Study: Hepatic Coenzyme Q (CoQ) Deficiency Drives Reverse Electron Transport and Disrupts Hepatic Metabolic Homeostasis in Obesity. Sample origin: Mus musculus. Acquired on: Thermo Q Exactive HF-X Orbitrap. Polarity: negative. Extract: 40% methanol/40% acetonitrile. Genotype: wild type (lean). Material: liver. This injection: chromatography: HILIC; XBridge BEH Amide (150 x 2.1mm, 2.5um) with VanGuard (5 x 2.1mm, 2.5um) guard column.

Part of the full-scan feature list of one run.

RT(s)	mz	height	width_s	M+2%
496	359.045	2.0e5	6	-
498	136.863	3.2e5	11	-
499	288.120	1.4e6	6	-
499	134.866	1.3e6	7	-
503	89.025	5.1e5	65	-
503	299.006	2.4e5	49	-
505	133.014	1.9e7	9	1
505	115.004	1.4e6	9	1
513	160.062	4.0e5	6	-
515	132.030	1.4e6	11	-
517	112.923	2.1e5	36	-
519	134.866	9.6e5	17	-
529	558.065	5.4e5	7	-
531	203.068	3.1e5	7	-
534	346.056	8.4e6	5	1
534	428.059	4.4e5	5	-
534	368.038	1.9e5	5	-
540	171.007	8.0e6	6	1
540	96.960	1.2e6	8	-
540	78.959	4.0e5	8	-
540	253.010	3.5e5	8	-
541	132.982	3.0e5	68	-
546	662.102	1.7e6	5	4
546	540.054	3.5e5	5	-
546	355.088	2.2e5	5	-
547	236.916	2.8e6	7	-
547	238.912	2.8e6	7	-
547	178.945	2.8e6	7	-
547	98.972	2.8e6	11	-
547	606.074	2.7e6	5	5
547	176.949	1.6e6	10	-
547	180.941	1.2e6	5	-
547	240.908	1.1e6	5	-
547	302.533	8.5e5	5	-
547	318.885	8.3e5	5	57
547	296.937	5.7e5	7	-
547	316.889	4.8e5	5	-
547	122.970	4.4e5	5	-
547	294.942	4.3e5	7	-
547	237.916	4.1e5	7	-
547	239.911	3.8e5	7	-
547	628.056	3.4e5	5	-
547	376.856	3.2e5	5	73
547	179.945	2.4e5	7	36
547	298.933	2.0e5	7	-
547	100.968	2.0e5	10	-
547	158.939	1.8e5	7	-
547	258.918	1.8e5	5	-
547	158.993	1.7e5	10	-
547	374.860	1.7e5	7	-
547	298.879	1.7e5	5	-
548	234.920	9.1e5	8	-
548	174.954	4.9e5	23	-
548	96.976	3.8e5	20	-
548	131.035	2.6e5	7	4
548	260.952	2.4e5	8	-
548	314.894	2.0e5	8	-
548	156.943	1.7e5	5	-
550	229.012	1.0e6	7	-
550	333.059	8.0e5	6	-
550	117.019	2.6e5	8	-
551	401.006	2.9e5	4	-
553	323.029	1.1e7	6	2
553	345.011	4.4e5	6	-
553	405.032	3.3e5	6	-
553	427.014	2.3e5	6	-
559	347.040	1.0e6	7	-
560	565.048	1.4e6	10	4
560	241.012	2.7e5	6	-
560	587.030	2.5e5	5	-
561	172.958	2.6e6	13	-
561	445.053	6.7e5	5	-
561	154.948	6.6e5	13	-
561	196.994	4.3e5	11	11
561	232.925	3.0e5	13	-
561	173.958	2.6e5	11	-
567	96.970	4.6e6	19	1
567	78.959	1.9e6	22	-
567	196.895	5.5e5	10	-
567	174.947	5.0e5	14	-
567	178.973	4.8e5	27	-
567	216.929	2.3e5	14	-
567	194.947	2.2e5	8	-
569	175.025	2.4e5	6	-
573	259.022	6.8e5	8	2
573	114.934	2.0e5	19	-
574	322.045	7.5e5	7	-
574	275.125	2.0e5	7	-
574	101.061	1.9e5	25	-
575	140.012	1.9e6	8	-
575	143.916	7.6e5	22	3
575	196.902	2.8e5	16	8
575	222.015	1.7e5	7	-
577	194.906	8.9e6	21	-
577	195.906	1.5e6	21	1
577	272.883	1.4e6	21	-
577	192.912	4.5e5	21	-
577	99.926	3.4e5	22	-
577	146.046	2.5e5	7	-
577	273.883	2.5e5	21	5
